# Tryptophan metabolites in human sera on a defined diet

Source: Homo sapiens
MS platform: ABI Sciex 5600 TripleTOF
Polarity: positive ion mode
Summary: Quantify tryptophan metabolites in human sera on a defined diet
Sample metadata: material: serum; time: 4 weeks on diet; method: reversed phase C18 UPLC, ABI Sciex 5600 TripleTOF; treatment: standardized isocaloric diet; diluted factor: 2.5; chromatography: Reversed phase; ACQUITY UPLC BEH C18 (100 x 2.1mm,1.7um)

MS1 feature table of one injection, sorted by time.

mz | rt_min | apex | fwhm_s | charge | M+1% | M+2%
352.350 | 0.54 | 1.6e3 | 9 | - | - | -
225.281 | 0.54 | 9.7e2 | 9 | - | - | -
110.018 | 0.65 | 2.9e3 | 9 | - | - | -
82.020 | 0.65 | 1.0e3 | 9 | - | - | -
145.048 | 0.65 | 9.0e2 | 9 | - | - | -
53.021 | 0.65 | 8.5e2 | 7 | - | - | -
175.136 | 0.73 | 5.2e3 | 25 | 1 | 8 | -
272.974 | 0.73 | 2.0e3 | 9 | - | - | -
130.098 | 0.73 | 1.4e3 | 12 | - | - | -
147.126 | 0.73 | 1.2e3 | 12 | - | - | -
327.088 | 0.85 | 2.0e3 | 16 | - | - | -
463.079 | 0.85 | 1.2e3 | 14 | - | - | -
226.974 | 0.88 | 6.2e4 | 16 | - | - | -
430.962 | 0.88 | 5.5e4 | 14 | - | - | -
158.979 | 0.88 | 3.7e4 | 16 | - | - | -
498.959 | 0.88 | 3.5e4 | 14 | - | - | -
362.967 | 0.88 | 3.0e4 | 14 | - | - | -
90.983 | 0.88 | 1.4e4 | 16 | - | - | -
294.971 | 0.88 | 4.2e3 | 16 | - | - | -
219.105 | 0.88 | 2.4e3 | 16 | - | - | -
203.073 | 0.96 | 1.7e5 | 7 | - | - | -
162.128 | 0.96 | 2.9e4 | 9 | - | - | -
140.081 | 0.96 | 1.7e4 | 9 | - | - | -
114.076 | 0.96 | 8.5e3 | 16 | - | - | -
104.115 | 0.96 | 4.4e3 | 9 | - | - | -
241.056 | 0.96 | 1.4e3 | 7 | - | - | -
219.049 | 0.96 | 1.2e3 | 9 | - | - | -
263.041 | 0.96 | 9.9e2 | 7 | - | - | -
116.080 | 1.00 | 1.4e4 | 9 | 1 | 10 | -
61.043 | 1.00 | 7.1e3 | 7 | - | - | -
208.176 | 1.00 | 7.0e3 | 11 | - | - | -
258.138 | 1.00 | 5.3e3 | 7 | - | - | -
245.101 | 1.00 | 3.5e3 | 11 | - | - | -
70.070 | 1.00 | 3.5e3 | 11 | - | - | -
166.099 | 1.00 | 2.4e3 | 11 | - | - | -
294.036 | 1.00 | 1.9e3 | 16 | - | - | -
284.112 | 1.00 | 1.7e3 | 7 | - | - | -
309.164 | 1.00 | 1.6e3 | 14 | - | - | -
97.036 | 1.00 | 8.3e2 | 7 | - | - | -
278.154 | 1.04 | 1.1e3 | 7 | - | - | -
196.128 | 1.08 | 2.6e3 | 7 | - | - | -
229.178 | 1.11 | 2.9e3 | 18 | 1 | 17 | -
219.120 | 1.11 | 2.2e3 | 7 | - | - | -
241.180 | 1.11 | 9.7e2 | 14 | - | - | -
280.169 | 1.15 | 8.9e3 | 7 | - | - | -
130.098 | 1.15 | 7.9e3 | 9 | 1 | 10 | -
54.012 | 1.15 | 4.6e3 | 9 | - | - | -
84.087 | 1.15 | 2.8e3 | 14 | - | - | -
263.160 | 1.15 | 1.7e3 | 9 | - | - | -
79.026 | 1.19 | 6.1e4 | 9 | - | - | -
169.052 | 1.19 | 2.2e4 | 7 | - | - | -
64.002 | 1.19 | 9.0e3 | 9 | - | - | -
185.049 | 1.19 | 2.1e3 | 7 | - | - | -
142.037 | 1.19 | 1.7e3 | 7 | - | - | -
62.994 | 1.19 | 9.1e2 | 7 | - | - | -
78.783 | 1.19 | 8.9e2 | 9 | - | - | -
147.057 | 1.23 | 5.4e3 | 9 | - | - | -
138.060 | 1.23 | 1.7e3 | 16 | - | - | -
91.061 | 1.23 | 1.2e3 | 9 | - | - | -
159.042 | 1.23 | 8.4e2 | 11 | - | - | -
256.158 | 1.27 | 1.8e3 | 7 | - | - | -
284.130 | 1.27 | 9.8e2 | 9 | - | - | -
234.006 | 1.27 | 9.6e2 | 21 | - | - | -
86.103 | 1.31 | 8.5e3 | 18 | 1 | 9 | -
133.117 | 1.34 | 8.4e2 | 16 | 1 | 11 | -
132.113 | 1.46 | 8.2e3 | 16 | - | - | -
137.058 | 1.46 | 2.5e3 | 23 | - | - | -
291.101 | 1.46 | 1.1e3 | 14 | 1 | 14 | -
130.061 | 1.57 | 1.4e3 | 18 | - | - | -
294.187 | 1.65 | 1.7e3 | 16 | 1 | 16 | -
276.174 | 1.65 | 1.4e3 | 16 | - | - | -
153.080 | 1.77 | 2.4e3 | 12 | 1 | 15 | -
86.066 | 1.77 | 2.0e3 | 9 | 1 | 8 | -
129.081 | 1.77 | 1.0e3 | 14 | 1 | 13 | -
128.082 | 1.84 | 2.3e3 | 11 | - | - | -
155.096 | 1.84 | 1.9e3 | 11 | 1 | 15 | 5
109.085 | 1.84 | 1.3e3 | 9 | - | - | -
232.178 | 2.03 | 2.2e3 | 9 | 1 | 14 | -
192.084 | 2.07 | 3.1e3 | 7 | 1 | 9 | -
209.112 | 2.07 | 2.9e3 | 9 | 1 | 19 | -
352.349 | 2.07 | 1.1e3 | 16 | - | - | -
136.086 | 2.07 | 1.0e3 | 7 | - | - | -
120.090 | 2.26 | 6.6e4 | 7 | - | - | -
166.101 | 2.26 | 5.7e4 | 7 | - | - | -
103.062 | 2.26 | 5.4e3 | 7 | - | - | -
107.058 | 2.26 | 1.3e3 | 9 | - | - | -
149.073 | 2.30 | 2.6e3 | 14 | 1 | 12 | -
240.127 | 2.69 | 1.1e3 | 7 | - | - | -
310.163 | 2.69 | 1.1e3 | 7 | - | - | -
328.175 | 2.69 | 1.1e3 | 9 | 1 | 26 | -
100.083 | 2.76 | 1.6e4 | 9 | 1 | 8 | -
54.012 | 2.84 | 9.2e3 | 44 | - | - | -
200.165 | 2.88 | 1.5e3 | 7 | - | - | -
158.976 | 2.95 | 1.7e3 | 44 | 1 | 9 | -
352.352 | 2.95 | 9.8e2 | 11 | - | - | -
205.118 | 3.03 | 2.5e4 | 7 | - | - | -
189.093 | 3.03 | 1.5e4 | 7 | - | - | -
146.074 | 3.03 | 8.3e3 | 7 | - | - | -
159.107 | 3.03 | 4.7e3 | 7 | 1 | 16 | -
170.077 | 3.03 | 2.0e3 | 7 | - | - | -
130.076 | 3.03 | 1.6e3 | 7 | - | - | -
117.067 | 3.03 | 9.5e2 | 9 | - | - | -
227.104 | 3.03 | 9.4e2 | 7 | - | - | -
188.089 | 3.07 | 3.7e4 | 7 | - | - | -
217.127 | 3.11 | 2.0e3 | 14 | 1 | 10 | -
176.091 | 3.22 | 5.4e3 | 9 | - | - | -
79.027 | 3.22 | 1.1e3 | 28 | - | - | -
185.147 | 3.38 | 5.3e3 | 7 | - | - | -
126.102 | 3.38 | 9.5e2 | 7 | - | - | -
352.352 | 3.41 | 5.6e3 | 11 | 1 | 36 | -
169.114 | 3.45 | 1.2e3 | 9 | - | - | -
142.099 | 3.45 | 9.3e2 | 14 | - | - | -
272.166 | 3.49 | 1.2e3 | 14 | 1 | 24 | -
181.090 | 3.53 | 9.0e3 | 9 | - | - | -
100.084 | 3.68 | 3.0e3 | 9 | - | - | -
168.080 | 3.68 | 9.3e2 | 12 | - | - | -
199.116 | 3.84 | 1.3e3 | 14 | - | - | -
114.101 | 3.84 | 1.1e3 | 9 | - | - | -
352.351 | 3.87 | 1.3e3 | 14 | - | - | -
114.101 | 3.99 | 9.7e2 | 9 | - | - | -
68.016 | 4.07 | 1.2e3 | 32 | - | - | -
169.101 | 4.10 | 3.6e3 | 11 | - | - | -
227.111 | 4.10 | 2.3e3 | 11 | - | - | -
151.088 | 4.10 | 2.0e3 | 11 | - | - | -
123.090 | 4.10 | 1.9e3 | 11 | - | - | -
187.115 | 4.10 | 1.0e3 | 7 | - | - | -
305.192 | 4.30 | 1.2e3 | 7 | - | - | -
186.076 | 4.30 | 8.3e2 | 80 | - | - | -
156.117 | 4.33 | 1.8e3 | 14 | - | - | -
139.088 | 4.33 | 1.0e3 | 9 | - | - | -
196.111 | 4.45 | 2.4e3 | 7 | - | - | -
197.148 | 4.45 | 1.4e3 | 9 | - | - | -
317.243 | 4.68 | 5.4e3 | 7 | - | - | -
253.132 | 4.68 | 1.4e3 | 18 | - | - | -
105.042 | 4.79 | 4.1e3 | 7 | - | - | -
217.129 | 4.79 | 3.8e3 | 7 | 1 | 17 | -
257.127 | 4.79 | 2.6e3 | 7 | - | - | -
180.083 | 4.79 | 1.9e3 | 7 | 1 | 15 | -
185.147 | 4.79 | 1.7e3 | 9 | - | - | -
158.132 | 4.79 | 1.3e3 | 7 | - | - | -
144.115 | 4.83 | 1.6e3 | 9 | 1 | 12 | -
125.118 | 4.83 | 8.7e2 | 18 | - | - | -
130.060 | 4.91 | 1.4e3 | 9 | 1 | 5 | -
209.100 | 4.99 | 2.2e3 | 9 | - | - | -
130.978 | 4.99 | 1.7e3 | 37 | - | - | -
112.965 | 4.99 | 1.3e3 | 124 | - | - | -
169.101 | 4.99 | 9.1e2 | 12 | - | - | -
158.976 | 5.02 | 1.8e3 | 129 | - | - | -
227.112 | 5.06 | 3.3e3 | 11 | - | - | -
187.115 | 5.06 | 3.2e3 | 11 | - | - | -
327.239 | 5.14 | 1.2e3 | 7 | - | - | -
195.100 | 5.18 | 4.6e3 | 9 | - | - | -
196.104 | 5.18 | 1.2e3 | 7 | - | - | -
241.130 | 5.29 | 1.1e3 | 12 | - | - | -
183.119 | 5.29 | 1.1e3 | 9 | - | - | -
209.100 | 5.41 | 5.1e3 | 7 | - | - | -
169.102 | 5.41 | 1.5e3 | 7 | - | - | -
123.091 | 5.41 | 1.4e3 | 7 | 1 | 16 | -
141.104 | 5.41 | 8.6e2 | 11 | - | - | -
227.151 | 5.56 | 6.9e3 | 14 | - | - | -
285.162 | 5.56 | 6.7e3 | 14 | - | - | -
107.094 | 5.56 | 8.9e2 | 7 | - | - | -
170.134 | 5.60 | 2.8e4 | 7 | 1 | 12 | -
210.131 | 5.60 | 1.7e4 | 7 | - | - | -
152.121 | 5.60 | 4.5e3 | 9 | - | - | -
142.135 | 5.60 | 4.4e3 | 7 | - | - | -
153.105 | 5.60 | 3.2e3 | 7 | - | - | -
188.146 | 5.60 | 2.9e3 | 9 | - | - | -
135.092 | 5.60 | 1.9e3 | 9 | - | - | -
125.107 | 5.60 | 1.8e3 | 7 | - | - | -
211.164 | 5.75 | 1.0e3 | 14 | - | - | -
276.157 | 5.94 | 3.0e3 | 7 | - | - | -
120.091 | 5.94 | 1.3e3 | 7 | - | - | -
489.289 | 6.02 | 1.1e3 | 16 | - | - | -
194.135 | 6.06 | 9.3e3 | 9 | 1 | 13 | -
155.121 | 6.06 | 6.7e3 | 11 | 1 | 13 | -
212.147 | 6.06 | 1.2e3 | 11 | 1 | 22 | -
109.110 | 6.10 | 4.3e3 | 11 | - | - | -
199.164 | 6.13 | 4.0e4 | 7 | - | - | -
221.149 | 6.13 | 2.3e4 | 14 | - | - | -
172.150 | 6.13 | 1.8e4 | 9 | 1 | 12 | -
201.133 | 6.17 | 6.9e3 | 14 | - | - | -
241.131 | 6.17 | 6.2e3 | 11 | - | - | -
184.151 | 6.17 | 9.4e2 | 9 | - | - | -
186.240 | 6.17 | 9.2e2 | 9 | 1 | 18 | -
206.101 | 6.40 | 2.2e3 | 7 | - | - | -
153.038 | 6.40 | 8.8e2 | 9 | - | - | -
197.137 | 6.44 | 3.9e3 | 14 | - | - | -
241.131 | 6.52 | 7.0e3 | 7 | - | - | -
201.132 | 6.52 | 2.8e3 | 11 | - | - | -
115.048 | 6.52 | 9.9e2 | 11 | - | - | -
303.206 | 6.59 | 5.2e3 | 11 | - | - | -
239.116 | 6.71 | 1.6e3 | 9 | - | - | -
299.179 | 6.71 | 1.4e3 | 9 | - | - | -
153.038 | 6.75 | 1.2e3 | 9 | - | - | -
173.097 | 6.75 | 9.2e2 | 7 | - | - | -
184.151 | 6.86 | 9.0e3 | 9 | - | - | -
301.151 | 7.17 | 1.7e3 | 11 | - | - | -
176.087 | 7.25 | 3.7e3 | 9 | - | - | -
130.076 | 7.25 | 3.4e3 | 9 | - | - | -
132.056 | 7.25 | 9.1e2 | 9 | - | - | -
185.133 | 7.32 | 4.0e3 | 7 | 1 | 15 | -
271.183 | 7.36 | 1.6e3 | 11 | - | - | -
195.118 | 7.40 | 1.9e3 | 9 | - | - | -
311.181 | 7.40 | 1.6e3 | 18 | - | - | -
215.150 | 7.44 | 2.2e4 | 14 | 1 | 12 | -
171.118 | 7.44 | 1.9e4 | 7 | - | - | -
313.196 | 7.44 | 1.7e4 | 18 | - | - | -
125.107 | 7.44 | 1.4e4 | 7 | - | - | -
283.081 | 7.44 | 6.7e3 | 7 | 1 | 21 | 3
97.108 | 7.44 | 4.5e3 | 7 | - | - | -
273.199 | 7.44 | 4.2e3 | 9 | 1 | 16 | -
187.115 | 7.44 | 2.5e3 | 7 | 1 | 11 | -
169.102 | 7.44 | 2.4e3 | 9 | - | - | -
153.105 | 7.44 | 1.7e3 | 7 | - | - | -
107.094 | 7.44 | 1.5e3 | 7 | - | - | -
143.119 | 7.44 | 1.3e3 | 7 | - | - | -
135.092 | 7.44 | 1.2e3 | 7 | - | - | -
157.100 | 7.44 | 1.2e3 | 7 | - | - | -
83.091 | 7.44 | 1.0e3 | 14 | - | - | -
233.100 | 7.44 | 9.7e2 | 7 | - | - | -
255.147 | 7.48 | 2.6e4 | 14 | 1 | 15 | -
213.182 | 7.48 | 4.7e3 | 7 | - | - | -
233.163 | 7.51 | 5.0e3 | 7 | - | - | -
129.066 | 7.51 | 2.6e3 | 7 | - | - | -
327.113 | 7.51 | 2.0e3 | 7 | - | - | -
197.137 | 7.51 | 1.1e3 | 14 | 1 | 18 | -
101.068 | 7.51 | 9.7e2 | 12 | - | - | -
111.053 | 7.51 | 8.3e2 | 7 | - | - | -
310.235 | 7.55 | 1.2e3 | 12 | - | - | -
208.152 | 7.59 | 2.1e3 | 11 | 1 | 16 | -
186.167 | 7.63 | 2.2e3 | 16 | - | - | -
169.138 | 7.63 | 1.2e3 | 11 | - | - | -
273.199 | 7.67 | 2.8e4 | 7 | - | - | -
313.196 | 7.67 | 2.3e4 | 7 | - | - | -
255.186 | 7.67 | 1.4e4 | 7 | 1 | 18 | -
187.114 | 7.67 | 1.5e3 | 12 | - | - | -
300.178 | 7.67 | 1.0e3 | 21 | - | - | -
152.030 | 7.71 | 2.6e3 | 7 | - | - | -
195.119 | 7.71 | 1.9e3 | 7 | - | - | -
361.259 | 7.71 | 1.0e3 | 11 | - | - | -
299.179 | 7.82 | 1.7e3 | 14 | - | - | -
259.181 | 7.82 | 1.1e3 | 18 | - | - | -
139.124 | 7.90 | 1.1e3 | 9 | - | - | -
166.102 | 7.90 | 8.3e2 | 14 | - | - | -
333.182 | 7.97 | 1.3e4 | 7 | - | - | -
96.968 | 8.01 | 1.9e3 | 44 | - | - | -
158.976 | 8.01 | 1.7e3 | 110 | 1 | 14 | -
186.076 | 8.01 | 8.8e2 | 32 | - | - | -
405.293 | 8.01 | 8.5e2 | 18 | - | - | -
195.118 | 8.05 | 1.4e3 | 9 | - | - | -
198.169 | 8.17 | 1.3e4 | 7 | - | - | -
238.166 | 8.17 | 8.3e3 | 7 | - | - | -
267.149 | 8.17 | 1.3e3 | 9 | - | - | -
227.151 | 8.17 | 1.0e3 | 14 | - | - | -
197.137 | 8.24 | 9.1e2 | 12 | - | - | -
222.170 | 8.24 | 9.0e2 | 7 | - | - | -
139.124 | 8.36 | 2.4e3 | 7 | - | - | -
367.182 | 8.55 | 7.2e3 | 9 | - | - | -
248.184 | 8.55 | 1.8e3 | 16 | - | - | -
341.131 | 8.55 | 1.6e3 | 9 | 1 | 22 | -
299.172 | 8.55 | 1.6e3 | 12 | 1 | 27 | -
331.243 | 8.59 | 3.3e3 | 12 | 1 | 30 | -
327.215 | 8.59 | 1.1e3 | 9 | - | - | -
313.196 | 8.59 | 9.4e2 | 7 | - | - | -
229.166 | 8.66 | 1.2e5 | 9 | - | - | -
269.164 | 8.66 | 9.3e4 | 9 | 1 | 22 | 3
230.169 | 8.66 | 4.4e4 | 7 | 1 | 11 | -
171.118 | 8.66 | 1.6e4 | 7 | 1 | 9 | -
247.180 | 8.66 | 1.3e4 | 7 | - | - | -
125.107 | 8.66 | 6.8e3 | 9 | 1 | 8 | -
300.099 | 8.66 | 6.2e3 | 9 | - | - | -
211.155 | 8.66 | 2.7e3 | 11 | 1 | 13 | -
228.447 | 8.66 | 2.0e3 | 14 | - | - | -
97.109 | 8.66 | 2.0e3 | 14 | - | - | -
266.157 | 8.66 | 9.3e2 | 16 | - | - | -
153.105 | 8.66 | 9.3e2 | 9 | - | - | -
227.199 | 8.74 | 3.2e4 | 7 | - | - | -
249.184 | 8.74 | 1.8e4 | 7 | - | - | -
200.184 | 8.74 | 6.0e3 | 7 | - | - | -
210.170 | 8.74 | 4.9e3 | 7 | - | - | -
185.135 | 8.74 | 1.8e3 | 7 | - | - | -
139.124 | 8.74 | 1.2e3 | 7 | - | - | -
183.155 | 8.74 | 1.0e3 | 9 | - | - | -
229.166 | 8.82 | 6.3e4 | 7 | 1 | 22 | -
269.164 | 8.82 | 4.6e4 | 7 | 1 | 23 | -
171.118 | 8.82 | 6.4e3 | 7 | - | - | -
300.099 | 8.82 | 6.2e3 | 9 | 1 | 22 | 6
247.180 | 8.82 | 5.0e3 | 7 | - | - | -
125.107 | 8.82 | 3.4e3 | 7 | - | - | -
291.150 | 8.82 | 1.4e3 | 14 | - | - | -
97.108 | 8.82 | 9.8e2 | 7 | - | - | -
292.221 | 8.89 | 2.2e3 | 9 | - | - | -
314.268 | 8.93 | 4.3e3 | 11 | - | - | -
222.169 | 9.09 | 8.3e3 | 9 | 1 | 16 | -
200.184 | 9.09 | 6.8e3 | 9 | 1 | 17 | -
183.155 | 9.09 | 3.2e3 | 9 | - | - | -
158.976 | 9.09 | 1.7e3 | 39 | - | - | -
112.965 | 9.09 | 1.2e3 | 25 | - | - | -
165.143 | 9.09 | 9.3e2 | 11 | - | - | -
253.167 | 9.09 | 8.3e2 | 16 | - | - | -
119.096 | 9.20 | 9.7e2 | 12 | - | - | -
252.184 | 9.32 | 8.3e3 | 9 | - | - | -
213.189 | 9.32 | 4.5e3 | 9 | - | - | -
295.183 | 9.32 | 2.2e3 | 9 | - | - | -
212.186 | 9.35 | 1.3e4 | 7 | - | - | -
223.117 | 9.43 | 5.1e3 | 9 | - | - | -
209.138 | 9.43 | 3.8e3 | 14 | - | - | -
352.284 | 9.51 | 1.1e3 | 18 | 1 | 19 | -
283.182 | 9.66 | 3.9e4 | 7 | - | - | -
243.184 | 9.66 | 2.9e4 | 7 | 1 | 18 | -
355.149 | 9.66 | 1.1e3 | 18 | - | - | -
327.214 | 9.74 | 5.4e3 | 9 | - | - | -
287.216 | 9.74 | 4.7e3 | 9 | - | - | -
229.167 | 9.74 | 1.1e3 | 9 | 1 | 16 | -
347.269 | 9.78 | 2.4e3 | 11 | - | - | -
325.284 | 9.78 | 2.0e3 | 11 | - | - | -
144.151 | 9.81 | 4.2e3 | 9 | - | - | -
243.184 | 9.89 | 1.8e4 | 9 | 1 | 14 | -
283.182 | 9.89 | 1.4e4 | 9 | 1 | 14 | -
327.214 | 9.89 | 8.1e3 | 9 | 1 | 17 | -
287.216 | 9.89 | 4.2e3 | 7 | - | - | -
314.115 | 9.89 | 1.7e3 | 12 | - | - | -
241.216 | 9.93 | 1.0e4 | 12 | - | - | -
214.202 | 9.93 | 3.9e3 | 14 | 1 | 25 | -
224.187 | 9.93 | 2.9e3 | 14 | - | - | -
225.133 | 9.97 | 6.0e3 | 7 | 1 | 14 | -
285.248 | 9.97 | 2.6e3 | 14 | - | - | -
125.107 | 9.97 | 2.0e3 | 7 | - | - | -
185.135 | 10.01 | 3.3e3 | 18 | 1 | 22 | -
130.978 | 10.01 | 1.4e3 | 48 | 1 | 11 | -
153.106 | 10.01 | 8.6e2 | 7 | - | - | -
199.153 | 10.04 | 4.2e3 | 14 | - | - | -
153.142 | 10.04 | 2.0e3 | 9 | - | - | -
135.129 | 10.04 | 1.4e3 | 11 | - | - | -
96.968 | 10.08 | 1.9e3 | 46 | - | - | -
329.227 | 10.08 | 9.1e2 | 18 | - | - | -
124.975 | 10.08 | 8.8e2 | 28 | - | - | -
236.190 | 10.08 | 8.5e2 | 16 | - | - | -
295.184 | 10.27 | 9.3e2 | 21 | 1 | 20 | -
315.169 | 10.35 | 1.0e3 | 11 | - | - | -
237.135 | 10.39 | 1.4e3 | 16 | - | - | -
215.149 | 10.39 | 9.6e2 | 9 | - | - | -
277.070 | 10.43 | 1.7e4 | 7 | - | - | -
236.186 | 10.43 | 1.4e4 | 9 | 1 | 18 | -
214.202 | 10.43 | 1.4e4 | 9 | 1 | 16 | -
197.173 | 10.43 | 4.2e3 | 9 | 1 | 16 | -
179.160 | 10.43 | 2.0e3 | 9 | - | - | -
254.199 | 10.43 | 1.7e3 | 12 | - | - | -
213.168 | 10.43 | 1.3e3 | 14 | - | - | -
161.148 | 10.43 | 1.2e3 | 9 | - | - | -
266.201 | 10.47 | 6.5e3 | 7 | 1 | 19 | -
244.216 | 10.47 | 4.6e3 | 7 | - | - | -
227.206 | 10.47 | 3.4e3 | 7 | - | - | -
226.203 | 10.50 | 1.1e4 | 7 | - | - | -
368.282 | 10.50 | 2.0e3 | 14 | - | - | -
122.107 | 10.54 | 9.3e2 | 18 | 1 | 8 | -
361.285 | 10.58 | 2.2e3 | 14 | 1 | 22 | -
339.301 | 10.58 | 1.3e3 | 9 | - | - | -
352.284 | 10.66 | 1.2e3 | 25 | - | - | -
427.242 | 10.73 | 7.1e3 | 9 | - | - | -
351.227 | 10.73 | 6.8e3 | 11 | - | - | -
369.231 | 10.73 | 6.0e3 | 16 | - | - | -
387.245 | 10.73 | 4.0e3 | 11 | - | - | -
361.286 | 10.73 | 2.2e3 | 11 | - | - | -
342.302 | 10.73 | 2.2e3 | 9 | 1 | 25 | -
354.300 | 10.73 | 9.6e2 | 18 | - | - | -
172.149 | 10.73 | 8.5e2 | 23 | 1 | 21 | -
332.256 | 10.73 | 8.4e2 | 11 | - | - | -
229.166 | 10.77 | 1.0e3 | 11 | - | - | -
383.211 | 10.77 | 9.1e2 | 11 | - | - | -
297.198 | 10.81 | 1.4e5 | 9 | - | - | -
257.200 | 10.81 | 1.4e5 | 9 | - | - | -
275.213 | 10.81 | 1.2e5 | 9 | 1 | 28 | -
258.205 | 10.81 | 7.1e4 | 9 | - | - | -
298.203 | 10.81 | 5.9e4 | 9 | 1 | 8 | -
171.117 | 10.81 | 2.8e4 | 9 | 1 | 6 | -
125.107 | 10.81 | 7.5e3 | 9 | - | - | -
239.188 | 10.81 | 7.1e3 | 9 | - | - | -
328.132 | 10.81 | 4.3e3 | 9 | - | - | -
320.278 | 10.81 | 2.9e3 | 9 | - | - | -
221.176 | 10.81 | 1.9e3 | 9 | - | - | -
319.184 | 10.81 | 1.8e3 | 9 | - | - | -
227.082 | 10.81 | 1.3e3 | 9 | - | - | -
353.232 | 10.85 | 1.1e3 | 14 | - | - | -
290.300 | 10.93 | 1.1e3 | 7 | - | - | -
246.178 | 10.96 | 1.4e3 | 11 | 1 | 17 | -
257.202 | 11.04 | 1.1e4 | 7 | 1 | 20 | -
297.199 | 11.04 | 1.0e4 | 7 | 1 | 26 | -
277.218 | 11.04 | 7.1e3 | 7 | - | - | -
455.276 | 11.04 | 1.1e3 | 7 | - | - | -
328.133 | 11.04 | 1.1e3 | 7 | - | - | -
342.300 | 11.04 | 9.4e2 | 18 | - | - | -
228.219 | 11.08 | 1.3e3 | 7 | - | - | -
275.215 | 11.08 | 8.6e2 | 16 | 1 | 22 | -
336.288 | 11.12 | 3.4e3 | 9 | - | - | -
324.213 | 11.12 | 2.3e3 | 11 | 1 | 23 | -
296.290 | 11.12 | 2.1e3 | 11 | - | - | -
283.182 | 11.16 | 1.3e3 | 14 | - | - | -
242.309 | 11.23 | 1.3e3 | 7 | - | - | -
